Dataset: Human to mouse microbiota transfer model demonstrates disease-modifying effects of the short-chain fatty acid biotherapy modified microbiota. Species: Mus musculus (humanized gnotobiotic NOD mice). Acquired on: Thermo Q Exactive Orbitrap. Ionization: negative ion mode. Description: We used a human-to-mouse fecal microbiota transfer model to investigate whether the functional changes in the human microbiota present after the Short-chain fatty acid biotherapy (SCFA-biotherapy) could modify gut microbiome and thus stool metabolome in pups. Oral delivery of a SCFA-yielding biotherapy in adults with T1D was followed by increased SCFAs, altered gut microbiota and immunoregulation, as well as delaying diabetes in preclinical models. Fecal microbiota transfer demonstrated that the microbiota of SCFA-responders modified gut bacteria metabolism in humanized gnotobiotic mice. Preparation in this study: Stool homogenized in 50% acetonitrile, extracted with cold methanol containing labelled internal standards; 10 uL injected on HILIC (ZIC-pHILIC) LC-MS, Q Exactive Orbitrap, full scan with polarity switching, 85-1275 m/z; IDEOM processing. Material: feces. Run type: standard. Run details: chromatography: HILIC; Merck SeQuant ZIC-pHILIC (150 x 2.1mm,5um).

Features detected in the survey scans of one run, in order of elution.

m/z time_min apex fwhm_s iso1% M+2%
130.0872 28.54 3.8e4 15 - -
145.9786 28.54 3.5e4 13 - -
107.0362 28.56 2.0e5 6 - -
132.0566 28.56 1.4e5 7 - -
136.0515 28.56 1.4e5 6 - -
145.0515 28.56 1.0e5 7 - -
91.0300 28.56 9.7e4 8 - -
111.0563 28.56 8.9e4 7 - -
150.0672 28.56 8.9e4 5 - -
92.0253 28.56 8.8e4 7 - -
159.0669 28.56 8.2e4 12 - -
148.0514 28.56 8.0e4 7 - -
131.0358 28.56 7.5e4 4 - -
130.0409 28.56 6.9e4 7 - -
134.0359 28.56 6.4e4 11 - -
138.0673 28.56 5.7e4 7 - -
95.0249 28.56 5.6e4 11 - -
110.0358 28.56 5.2e4 11 - -
147.0673 28.56 5.2e4 8 - -
186.0783 28.56 5.1e4 8 - -
121.0519 28.56 4.9e4 5 - -
122.0360 28.56 4.9e4 8 - -
118.0409 28.56 4.8e4 8 - -
125.0355 28.56 3.7e4 32 - -
100.0403 28.56 3.3e4 17 - -
619.2933 28.57 3.4e4 10 - -
757.4229 28.57 3.3e4 13 - -
123.9886 28.59 7.3e4 110 - -
163.1127 28.59 5.2e4 32 - -
146.0247 28.62 5.4e4 55 - -
701.5097 28.65 3.5e4 13 - -
167.9525 28.67 3.9e4 63 - -
356.1711 28.68 3.2e4 12 - -
107.0361 28.83 1.9e5 6 - -
107.0249 28.83 3.2e4 17 - -
175.0622 28.83 3.0e4 14 - -
169.9286 28.84 9.8e4 76 - -
94.9928 28.99 5.1e4 23 - -
398.8870 29.00 3.7e4 58 - -
358.8941 29.02 5.5e4 58 - -
292.9224 29.02 4.9e4 62 - -
251.0313 29.02 3.9e4 75 - -
464.8588 29.07 3.4e4 48 - -
252.9301 29.10 6.0e4 57 - -
186.9585 29.10 4.9e4 47 - -
273.0762 29.12 3.4e4 56 - -
356.9961 29.15 4.3e4 54 - -
396.9885 29.20 3.3e4 55 - -
98.9490 29.30 7.1e4 24 - -
148.0515 29.77 2.0e5 4 - -
92.0253 29.77 2.0e5 4 - -
120.0566 29.77 1.9e5 4 - -
111.0563 29.77 1.7e5 4 - -
121.0519 29.77 1.6e5 4 - -
122.0359 29.77 1.6e5 4 - -
133.0518 29.77 1.5e5 4 - -
130.0410 29.77 1.5e5 4 - -
150.0672 29.77 1.5e5 4 - -
123.0563 29.77 1.4e5 4 - -
110.0359 29.77 1.4e5 4 - -
159.0672 29.77 1.3e5 4 - -
131.0360 29.77 1.3e5 4 - -
124.0515 29.77 1.3e5 4 - -
171.0669 29.77 1.3e5 5 - -
177.0781 29.77 1.2e5 6 - -
105.0457 29.77 1.2e5 4 - -
157.0514 29.77 1.2e5 4 - -
138.0672 29.77 1.2e5 4 - -
175.0624 29.77 1.2e5 6 - -
134.0359 29.77 1.1e5 4 - -
147.0673 29.77 1.1e5 5 - -
186.0783 29.77 1.1e5 5 - -
95.0250 29.77 1.1e5 4 - -
97.0406 29.77 1.0e5 5 - -
118.0410 29.77 9.5e4 4 - -
107.0250 29.77 8.8e4 7 - -
173.0829 29.77 8.6e4 5 - -
134.0722 29.77 8.1e4 3 - -
149.0466 29.77 8.1e4 6 - -
162.0673 29.77 7.6e4 5 - -
189.0779 29.77 7.6e4 5 - -
116.0253 29.77 5.4e4 7 - -
146.0723 29.77 5.3e4 6 - -
187.0619 29.77 5.1e4 4 - -
190.0734 29.77 4.9e4 7 - -
161.0467 29.77 4.9e4 3 - -
144.0567 29.77 4.8e4 6 - -
125.0355 29.77 4.6e4 5 - -
93.0093 29.77 4.2e4 6 - -
135.0563 29.77 3.4e4 7 - -
127.0512 29.77 3.2e4 8 - -
201.0777 29.77 3.1e4 6 - -
165.0780 29.77 3.0e4 5 - -
98.9667 29.96 1.1e5 170 - -
119.9469 30.11 3.4e4 129 - -
108.0203 30.30 3.3e4 7 - -
132.0566 30.37 1.8e5 7 - -
120.0566 30.37 1.1e5 7 - -
130.0409 30.37 1.1e5 4 - -
163.0624 30.37 9.4e4 7 - -
148.0515 30.37 9.2e4 7 - -
121.0519 30.37 8.1e4 7 - -
118.0410 30.37 6.7e4 8 - -
147.0674 30.37 5.1e4 7 - -
175.0623 30.37 4.3e4 7 - -
162.0673 30.37 3.8e4 7 - -
107.0362 30.42 2.2e5 4 - -
145.0517 30.42 1.3e5 7 - -
133.0519 30.42 7.4e4 7 - -
150.0672 30.42 6.6e4 7 - -
138.0671 30.42 5.6e4 8 - -
186.0781 30.42 5.2e4 7 - -
144.0566 30.42 4.3e4 8 - -
149.0466 30.42 3.6e4 6 - -
177.0784 30.42 3.2e4 8 - -
138.0672 31.10 4.5e4 7 - -
130.0410 31.10 4.0e4 12 - -
105.0457 31.10 3.6e4 23 - -
177.0783 31.12 3.1e4 12 - -
107.0362 31.15 2.3e5 8 - -
121.0519 31.15 1.6e5 4 - -
136.0516 31.15 1.5e5 7 - -
132.0567 31.15 1.2e5 7 - -
163.0624 31.15 9.8e4 7 - -
122.0360 31.15 8.7e4 7 - -
134.0360 31.15 7.3e4 7 - -
148.0516 31.15 7.1e4 7 - -
110.0359 31.15 6.7e4 9 - -
133.0519 31.15 6.7e4 8 - -
95.0250 31.15 4.9e4 9 - -
125.0356 31.15 4.7e4 4 - -
175.0623 31.15 4.7e4 6 - -
152.0465 31.15 3.7e4 4 - -
107.0250 31.15 3.1e4 4 - -
140.0464 31.15 3.0e4 7 - -
145.9787 31.15 3.0e4 47 - -
161.0465 31.15 3.0e4 16 - -
107.0362 31.47 1.9e5 4 - -
136.0516 31.47 1.4e5 4 - -
121.0519 31.47 1.4e5 4 - -
122.0360 31.47 1.0e5 4 - -
110.0358 31.47 6.1e4 6 - -
95.0250 31.47 5.2e4 4 - -
149.0468 31.47 4.2e4 4 - -
147.0674 31.47 3.7e4 7 - -
